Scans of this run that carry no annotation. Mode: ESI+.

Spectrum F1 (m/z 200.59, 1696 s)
108.018(72)|112.913(10)|129.114(13)|133.955(21)|143.006(8)|144.971(13)|147.934(38)|154.165(16)|155.059(13)|156.125(23)|157.089(49)|159.206(18)|166.106(9)|170.871(14)|171.841(17)|172.795(64)|182.130(21)|183.014(53)|184.104(15)|185.874(100)|187.851(8)|194.976(20)

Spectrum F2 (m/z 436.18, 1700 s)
294.310(100)|295.247(11)|302.898(11)|403.307(5)|417.408(7)

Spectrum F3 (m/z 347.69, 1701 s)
108.135(30)|163.900(20)|230.256(17)|254.173(32)|257.931(17)|273.695(26)|275.089(19)|275.957(25)|286.306(19)|289.275(39)|294.338(27)|301.217(37)|302.171(57)|303.185(67)|303.959(17)|305.160(24)|307.958(43)|319.247(54)|320.357(18)|325.007(19)|329.194(100)|330.089(27)

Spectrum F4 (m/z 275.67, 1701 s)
105.064(7)|175.038(13)|185.172(8)|187.019(8)|190.875(8)|197.017(9)|202.071(8)|214.118(8)|214.981(12)|220.854(19)|223.258(10)|229.072(10)|229.962(16)|231.169(29)|232.199(12)|245.130(14)|245.754(8)|247.051(100)|248.052(15)|249.226(11)|254.926(9)|258.158(17)

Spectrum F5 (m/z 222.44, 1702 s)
107.853(7)|121.002(9)|122.112(17)|125.089(5)|126.093(5)|133.994(6)|136.025(10)|148.952(7)|150.104(11)|151.019(24)|162.988(7)|164.882(16)|167.158(5)|176.051(24)|177.147(53)|179.185(17)|180.137(22)|193.243(40)|195.166(100)|204.217(19)|207.132(26)

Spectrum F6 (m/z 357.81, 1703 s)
231.966(8)|237.073(8)|242.210(10)|251.054(16)|258.211(16)|259.070(7)|264.041(15)|278.293(7)|285.282(8)|294.231(40)|295.178(6)|296.051(7)|297.116(7)|305.365(17)|320.728(18)|326.332(8)|330.204(6)|331.159(11)|339.292(22)|340.792(17)|342.839(100)|344.128(10)

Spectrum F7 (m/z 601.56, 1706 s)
305.211(17)|308.280(9)|319.290(5)|352.343(8)|373.234(9)|384.125(15)|387.216(7)|402.206(7)|415.382(4)|419.303(8)|430.324(16)|438.209(10)|477.317(13)|482.298(14)|484.255(16)|498.220(44)|512.377(11)|528.186(87)|530.356(27)|556.276(4)|574.206(100)|583.250(14)

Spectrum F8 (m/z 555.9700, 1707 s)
305.150(6)|430.260(4)|451.245(12)|483.228(5)|527.238(100)|528.231(28)|529.334(6)

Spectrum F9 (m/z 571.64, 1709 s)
289.283(13)|305.222(10)|389.269(100)|430.286(9)|445.253(7)|467.322(11)|497.323(12)|499.320(9)|510.302(8)|513.277(10)|522.136(60)|524.113(10)|525.303(12)|536.252(59)|539.315(16)|542.064(20)|543.229(96)|544.277(66)|545.297(13)|552.720(8)|553.466(18)|554.295(7)

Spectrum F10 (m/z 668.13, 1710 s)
305.254(13)|385.254(35)|389.189(8)|419.516(9)|544.185(27)|565.312(13)|567.400(7)|579.404(10)|595.337(27)|597.332(23)|607.406(8)|609.509(8)|621.462(10)|623.512(17)|634.548(7)|635.569(11)|637.355(8)|641.335(100)|642.433(8)|648.665(22)|649.521(19)|650.416(24)

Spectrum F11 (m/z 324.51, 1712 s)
178.993(9)|181.082(8)|198.069(11)|205.167(9)|210.136(11)|218.933(12)|221.145(13)|235.221(10)|245.296(22)|246.295(9)|249.195(12)|253.217(38)|261.055(12)|263.165(13)|272.262(9)|277.175(100)|279.203(9)|291.206(23)|294.274(10)|295.070(13)|305.215(85)|306.290(23)

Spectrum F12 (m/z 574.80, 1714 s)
207.898(44)|219.112(15)|250.987(13)|270.288(54)|293.297(34)|303.930(22)|321.262(19)|395.301(18)|402.051(42)|412.885(35)|427.256(24)|433.357(100)|434.866(38)|449.293(25)|496.442(19)|515.495(60)|527.884(55)|528.665(25)|550.799(56)|552.758(35)|556.575(29)|557.551(31)

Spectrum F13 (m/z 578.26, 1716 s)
420.202(74)|421.264(18)|433.095(18)|434.420(27)|435.915(65)|437.349(22)|465.191(21)|488.352(18)|489.441(25)|500.299(19)|521.005(25)|531.052(32)|532.100(40)|533.286(36)|534.382(25)|535.410(20)|543.329(36)|545.289(85)|559.453(84)|560.628(100)|561.608(18)|568.463(34)

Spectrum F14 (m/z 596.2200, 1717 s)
277.033(52)|346.149(28)|358.156(16)|413.314(100)|435.282(77)|453.330(21)|454.542(15)|471.120(18)|509.352(36)|535.421(17)|549.183(18)|550.232(32)|551.305(28)|552.512(16)|553.465(15)|563.396(27)|564.376(16)|565.394(15)|569.492(16)|577.412(60)|578.567(48)|579.538(16)

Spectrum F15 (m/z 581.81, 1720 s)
261.153(27)|262.134(23)|331.206(32)|343.298(20)|435.701(20)|456.120(19)|457.200(16)|469.384(17)|505.515(17)|508.859(21)|521.323(20)|523.155(23)|535.253(100)|536.470(25)|537.503(20)|543.496(17)|545.427(15)|549.953(17)|553.288(40)|562.394(30)|563.460(40)|564.430(29)

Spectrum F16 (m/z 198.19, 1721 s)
118.966(23)|123.140(31)|125.117(21)|139.133(47)|141.041(17)|146.973(21)|153.079(93)|158.933(33)|162.904(45)|165.194(60)|166.139(34)|167.110(24)|168.077(50)|170.136(40)|175.122(18)|176.972(70)|178.124(59)|179.078(89)|180.030(100)|181.163(56)|182.919(25)|183.898(19)

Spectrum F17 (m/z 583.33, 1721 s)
331.306(23)|345.396(17)|411.419(19)|457.476(22)|458.458(24)|482.540(19)|500.550(17)|509.448(19)|510.342(35)|523.232(28)|525.452(32)|527.285(20)|536.525(26)|538.766(21)|539.679(19)|546.418(17)|550.384(30)|553.455(23)|554.284(55)|564.434(100)|565.430(84)|566.455(27)

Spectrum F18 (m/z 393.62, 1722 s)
149.125(13)|150.049(8)|252.021(16)|281.130(14)|290.268(20)|291.301(9)|302.103(100)|302.778(33)|333.235(9)|334.252(12)|335.363(37)|336.355(11)|346.288(7)|347.400(8)|348.343(6)|349.350(10)|357.273(9)|361.287(15)|362.335(8)|374.328(12)|375.330(49)|376.379(20)

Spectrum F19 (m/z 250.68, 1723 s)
123.978(16)|125.137(17)|177.080(62)|179.015(22)|180.151(8)|192.141(9)|198.172(17)|204.223(22)|205.021(11)|208.198(18)|211.219(13)|220.020(13)|220.925(14)|221.935(36)|223.038(100)|232.096(26)|233.177(26)|235.122(13)|236.282(36)|237.739(11)|242.826(12)|244.771(11)

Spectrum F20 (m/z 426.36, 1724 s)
334.088(4)|348.043(6)|362.068(25)|362.999(6)|376.134(15)|378.199(14)|379.365(6)|380.129(12)|381.254(5)|408.083(100)|409.194(25)

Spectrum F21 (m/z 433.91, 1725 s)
262.101(11)|308.128(8)|320.145(7)|359.187(6)|361.292(5)|375.214(8)|377.274(6)|387.206(23)|388.305(5)|405.261(100)|406.270(18)|415.239(13)

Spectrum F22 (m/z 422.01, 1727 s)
205.047(5)|280.301(5)|294.711(4)|302.100(100)|302.835(21)|305.272(8)|318.364(5)|321.279(14)|342.191(5)|342.983(4)|375.311(7)|376.231(4)|389.257(4)|403.293(9)|404.446(7)

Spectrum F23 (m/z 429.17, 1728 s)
302.280(7)|305.227(7)|326.258(12)|340.223(4)|365.070(5)|402.145(77)|410.950(100)|412.038(22)

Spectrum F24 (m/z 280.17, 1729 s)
149.096(15)|191.172(5)|201.131(5)|204.971(67)|221.225(15)|233.183(5)|234.088(13)|240.242(100)|247.192(10)|249.264(5)|261.330(8)|266.288(12)

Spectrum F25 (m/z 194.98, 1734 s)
78.986(9)|83.026(4)|96.913(5)|121.972(9)|133.055(16)|136.139(8)|147.977(4)|151.152(17)|152.978(8)|153.922(5)|163.103(27)|166.066(100)|167.114(30)|176.186(21)|177.229(59)|178.131(9)|191.138(5)

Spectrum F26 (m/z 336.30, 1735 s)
148.105(8)|180.202(7)|193.143(5)|197.131(5)|207.196(7)|237.131(8)|247.220(12)|261.257(15)|263.254(11)|275.291(12)|277.144(100)|278.050(10)|289.120(6)|290.281(9)|291.170(22)|303.219(36)|305.213(50)|307.280(27)|308.343(27)|317.209(52)|318.249(13)|319.259(17)

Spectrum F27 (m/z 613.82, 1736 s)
206.159(5)|305.303(29)|331.320(100)|388.859(6)|397.442(6)|431.459(9)|497.128(7)|501.196(5)|520.762(6)|542.482(6)|569.090(6)|570.551(6)|590.451(6)|594.367(15)|595.353(18)|596.453(19)|597.683(6)|599.480(5)|602.319(21)|603.471(10)|604.449(5)|605.263(9)

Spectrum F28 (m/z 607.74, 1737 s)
324.383(27)|341.964(26)|448.317(35)|449.336(35)|465.667(34)|477.345(25)|536.696(23)|545.582(25)|546.481(24)|547.710(43)|551.353(40)|552.320(34)|563.308(23)|575.635(32)|580.326(38)|581.234(23)|588.522(84)|589.537(100)|590.533(66)|591.428(44)|592.282(26)|598.399(23)

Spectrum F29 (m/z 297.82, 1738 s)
121.063(5)|156.042(5)|158.113(6)|186.233(5)|205.005(6)|209.112(6)|213.254(7)|219.059(100)|219.746(9)|224.147(5)|227.888(21)|251.155(18)|252.090(6)|258.152(14)|261.109(9)|265.315(21)|266.263(8)|270.776(9)|279.327(43)|280.259(49)|282.974(11)|283.805(6)

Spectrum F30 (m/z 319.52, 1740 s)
194.841(27)|239.909(96)|240.946(99)|241.787(24)|245.084(33)|256.974(50)|260.287(33)|265.227(36)|273.124(71)|273.906(44)|275.152(62)|277.286(64)|280.145(47)|280.773(48)|287.088(25)|288.246(40)|289.085(34)|290.350(33)|291.235(100)|292.220(54)|304.337(27)|306.180(25)

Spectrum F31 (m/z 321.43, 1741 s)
195.136(18)|205.151(34)|231.195(13)|233.164(26)|236.284(13)|241.293(15)|243.267(21)|248.169(18)|250.930(20)|261.209(32)|263.224(57)|265.148(20)|272.094(56)|274.233(55)|274.967(83)|277.124(29)|288.177(15)|289.101(55)|292.333(43)|293.116(100)|294.305(20)|303.249(74)

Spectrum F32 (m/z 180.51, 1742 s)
79.002(12)|97.124(5)|101.038(100)|102.014(59)|102.920(11)|121.117(11)|127.897(5)|145.024(24)|148.114(8)|150.962(12)|152.132(65)|159.039(17)|159.865(39)|160.835(38)|162.022(19)

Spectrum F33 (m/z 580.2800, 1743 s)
205.216(7)|217.148(10)|261.072(100)|262.028(15)|323.307(8)|330.127(35)|342.233(54)|343.187(7)|439.278(5)|451.461(5)|455.162(20)|456.284(7)|491.219(8)|493.315(8)|534.200(38)|535.296(21)|536.303(5)|547.104(5)|549.463(7)|553.221(6)|561.517(8)|562.586(10)

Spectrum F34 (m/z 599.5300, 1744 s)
287.195(9)|317.328(6)|343.061(6)|408.347(6)|409.179(8)|411.688(8)|413.927(9)|491.980(9)|500.492(8)|506.023(9)|510.251(11)|519.515(6)|534.227(10)|535.058(31)|536.054(14)|542.268(8)|552.312(8)|555.504(7)|564.866(6)|567.519(9)|581.050(100)|581.976(15)

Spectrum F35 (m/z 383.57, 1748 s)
292.937(9)|295.202(13)|302.274(27)|304.346(21)|305.281(76)|321.112(62)|323.314(4)|337.305(4)|338.387(5)|339.341(4)|344.145(8)|349.077(100)|364.311(7)|365.306(7)|366.285(7)|367.150(15)

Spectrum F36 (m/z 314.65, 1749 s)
182.103(4)|185.196(4)|240.022(10)|246.962(5)|254.266(6)|261.256(4)|268.337(100)|271.195(9)|282.237(7)|287.217(6)|295.350(6)|296.323(34)|297.290(8)|305.197(9)

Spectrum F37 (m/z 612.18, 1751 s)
329.227(27)|355.081(26)|356.242(24)|357.257(19)|470.150(20)|470.992(19)|499.330(18)|521.149(22)|542.981(23)|551.433(30)|565.241(32)|566.203(35)|567.478(20)|568.388(24)|569.515(22)|579.456(34)|583.963(34)|592.920(57)|593.623(86)|594.516(100)|595.505(27)|602.554(18)

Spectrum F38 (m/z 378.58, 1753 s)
236.257(30)|237.188(24)|253.126(30)|276.090(21)|287.071(44)|294.195(20)|304.142(33)|315.026(29)|317.204(32)|319.340(69)|321.264(32)|331.137(43)|332.338(60)|333.176(59)|334.316(24)|345.145(22)|347.328(30)|349.168(42)|359.274(100)|360.418(71)|361.416(42)|368.439(28)

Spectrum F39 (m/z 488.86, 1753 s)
305.125(43)|306.156(100)|429.240(7)|430.237(4)|431.307(7)|469.470(7)|470.576(13)|471.405(18)

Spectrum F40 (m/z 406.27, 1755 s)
280.281(20)|287.245(18)|293.216(97)|294.301(26)|305.225(26)|317.310(20)|327.367(13)|331.274(17)|333.149(25)|344.411(57)|347.147(82)|349.287(16)|350.360(14)|359.309(40)|360.895(14)|373.132(36)|377.198(100)|378.223(39)|387.195(87)|388.234(33)|389.256(39)|391.294(19)

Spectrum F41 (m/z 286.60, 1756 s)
132.107(22)|161.145(17)|172.048(16)|174.019(14)|197.805(26)|205.036(31)|211.049(16)|214.089(39)|229.057(20)|229.992(21)|235.196(99)|239.954(100)|241.069(43)|242.183(61)|250.195(21)|254.245(19)|258.149(64)|259.296(39)|265.243(61)|269.128(48)|272.155(33)|273.169(96)

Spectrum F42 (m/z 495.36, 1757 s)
337.037(47)|353.055(44)|381.261(21)|382.201(31)|383.229(32)|423.187(20)|431.977(26)|434.233(21)|435.274(27)|436.440(22)|437.282(33)|439.146(100)|448.156(48)|449.125(19)|450.140(57)|451.282(25)|462.353(27)|463.276(36)|467.195(40)|476.366(75)|477.310(79)|478.320(23)

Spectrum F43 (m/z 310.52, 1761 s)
137.078(10)|138.126(11)|231.809(100)|235.135(12)|237.272(16)|239.288(13)|251.216(12)|252.269(9)|253.239(10)|263.180(65)|264.245(17)|265.191(11)|268.191(10)|272.078(10)|277.261(8)|279.303(10)|280.339(20)|281.136(54)|291.096(26)|293.203(12)|294.172(7)|296.230(8)

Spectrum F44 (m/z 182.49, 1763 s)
127.018(19)|138.096(8)|154.976(100)|161.075(5)|165.019(5)

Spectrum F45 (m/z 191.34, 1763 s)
105.137(10)|124.052(10)|130.083(45)|130.903(16)|135.034(12)|145.145(18)|148.079(41)|149.007(21)|153.025(8)|153.989(22)|159.911(15)|163.040(29)|164.033(48)|164.954(12)|170.858(21)|172.941(100)|174.003(67)|175.014(8)|176.047(17)|177.042(48)|178.003(51)|182.199(19)

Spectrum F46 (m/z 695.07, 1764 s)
305.242(12)|396.855(4)|412.204(20)|413.380(100)|547.416(4)|635.469(4)|649.365(5)|663.658(5)|675.391(7)|676.431(11)|677.422(11)

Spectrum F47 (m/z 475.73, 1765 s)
293.243(7)|305.288(5)|318.318(6)|334.347(72)|335.200(8)|349.903(8)|356.710(16)|384.238(5)|385.149(7)|387.281(5)|388.245(5)|389.393(5)|397.126(16)|415.172(17)|429.202(14)|430.290(6)|431.352(9)|435.774(100)|436.688(5)|443.499(8)|457.400(32)|458.355(21)

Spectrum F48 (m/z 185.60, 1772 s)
71.953(6)|79.073(12)|87.001(9)|110.987(13)|121.101(5)|126.881(5)|128.079(9)|128.982(33)|133.045(13)|139.138(18)|143.005(7)|146.038(14)|153.079(10)|154.873(24)|155.883(16)|157.052(100)|158.012(8)|167.051(61)|168.071(36)|171.164(15)

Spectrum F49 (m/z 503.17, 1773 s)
211.014(12)|254.315(12)|265.308(11)|295.204(15)|321.233(27)|328.032(10)|362.408(42)|411.064(13)|415.465(14)|441.074(13)|443.488(27)|444.281(17)|445.518(19)|456.419(11)|465.265(14)|471.299(17)|484.486(28)|485.429(100)|486.454(45)|488.345(13)|494.237(13)|494.955(12)

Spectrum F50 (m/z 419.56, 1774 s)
237.217(30)|244.977(23)|275.103(19)|277.000(22)|277.986(100)|278.979(24)|293.251(29)|294.265(58)|302.319(46)|329.846(20)|340.150(41)|345.178(38)|351.156(23)|356.940(22)|359.125(31)|361.293(20)|362.198(28)|388.930(29)|391.202(43)|392.235(52)|402.230(19)|403.076(20)

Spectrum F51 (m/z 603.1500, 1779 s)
305.195(16)|352.270(8)|373.239(8)|384.190(12)|430.215(20)|431.143(9)|438.343(9)|461.382(8)|477.195(21)|482.164(16)|484.258(19)|498.270(45)|499.323(13)|512.229(10)|528.184(82)|529.214(20)|530.326(26)|531.329(10)|574.229(100)|575.276(36)|584.496(12)|585.447(28)

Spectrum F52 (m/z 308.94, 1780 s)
137.022(36)|183.204(6)|195.083(8)|234.097(15)|236.124(14)|252.177(5)|262.118(100)|263.165(18)|277.238(6)|279.246(10)|280.189(84)|281.203(11)|290.166(23)|291.246(14)

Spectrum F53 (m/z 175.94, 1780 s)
59.968(13)|115.935(15)|128.935(100)|129.999(19)|131.069(9)|132.041(5)|137.136(7)|146.987(15)|154.893(9)|157.075(21)|158.007(42)|159.082(7)

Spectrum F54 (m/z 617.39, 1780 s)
335.215(12)|461.960(12)|474.480(10)|475.500(14)|519.255(11)|526.258(13)|539.174(11)|544.366(12)|549.171(10)|556.514(14)|557.312(19)|558.462(38)|559.526(17)|570.116(20)|571.257(30)|572.068(23)|572.999(23)|574.069(11)|585.593(17)|598.362(35)|599.384(100)|600.577(20)

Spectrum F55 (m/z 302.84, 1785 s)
232.156(8)|236.223(5)|250.198(53)|257.299(11)|266.081(10)|285.060(100)|286.177(27)|288.159(39)

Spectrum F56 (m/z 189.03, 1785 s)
85.101(5)|103.919(5)|112.105(27)|127.057(6)|130.023(59)|131.077(4)|141.905(6)|143.094(30)|144.015(100)|145.002(27)|153.038(16)|155.004(5)|156.050(12)|161.077(6)|167.847(32)|168.977(5)|170.137(17)|171.032(41)|172.186(80)|173.175(4)

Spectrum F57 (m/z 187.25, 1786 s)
69.050(11)|72.061(93)|86.904(10)|89.050(68)|93.013(24)|93.904(36)|94.944(18)|108.107(21)|112.044(48)|126.035(10)|129.124(9)|131.018(13)|141.180(35)|141.985(48)|142.860(100)|146.146(20)|150.088(37)|151.114(39)|153.140(19)|155.982(9)|158.961(18)|159.943(37)

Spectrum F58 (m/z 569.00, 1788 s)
286.735(10)|318.662(10)|385.325(9)|386.285(16)|413.343(9)|427.347(100)|428.516(10)|430.377(9)|451.001(9)|452.190(9)|479.486(8)|484.434(8)|515.439(9)|532.606(8)|533.427(8)|535.643(9)|537.282(11)|542.432(17)|545.373(17)|550.371(29)|551.228(42)|552.121(11)

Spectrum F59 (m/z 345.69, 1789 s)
107.986(9)|163.987(100)|198.194(13)|202.128(9)|205.013(19)|227.105(11)|252.786(16)|253.909(10)|255.233(17)|261.008(10)|267.032(24)|267.822(18)|271.104(12)|277.097(19)|279.096(12)|282.113(25)|301.949(10)|307.163(37)|313.183(29)|315.825(17)|319.305(16)|328.178(43)

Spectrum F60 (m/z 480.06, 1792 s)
197.191(6)|305.122(100)|306.198(6)|338.121(12)|339.046(11)|401.321(4)|421.358(5)|433.350(5)|434.244(4)|435.361(6)|447.365(12)|448.382(5)|461.358(15)|462.361(15)|463.317(4)

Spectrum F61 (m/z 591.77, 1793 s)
305.232(20)|306.161(8)|308.256(84)|309.308(100)|321.303(12)|338.746(16)|376.403(12)|401.844(14)|450.114(20)|450.776(37)|462.420(12)|477.696(9)|517.597(9)|531.343(16)|532.816(9)|545.455(19)|546.339(12)|559.527(10)|560.473(15)|569.193(9)|573.304(75)|574.550(43)

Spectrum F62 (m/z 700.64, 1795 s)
209.036(56)|367.151(50)|371.361(44)|417.410(55)|451.317(64)|485.511(54)|517.262(44)|550.019(40)|556.331(41)|559.662(100)|618.198(52)|639.311(47)|640.234(48)|642.575(33)|655.361(36)|667.404(49)|669.323(56)|671.093(51)|673.107(36)|682.245(35)|683.007(68)|683.686(50)

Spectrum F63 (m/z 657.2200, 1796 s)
265.188(25)|289.170(18)|370.016(27)|374.163(33)|375.193(26)|514.890(29)|527.958(25)|570.158(25)|571.698(18)|592.126(18)|595.273(19)|599.778(20)|612.699(17)|613.663(17)|621.551(18)|624.456(17)|638.281(19)|639.225(33)|640.503(29)|641.378(100)|642.803(18)|648.183(20)

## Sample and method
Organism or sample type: Mus musculus
Instrument: LTQ FT
Study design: Mouse embryo tissue sections at embryonic day 12.5 or 15.5 were analysed by nanoDESI mass spectrometry with data-dependent MS/MS. Different embryonic regions (spinal cord, motor pool, limb, abdomen, trunk) and solvents were sampled, covering phospholipids and small metabolites.
Material: motor pool tissue section
Dataset: mouse embryo tissue section nanoDESI data dependent collection
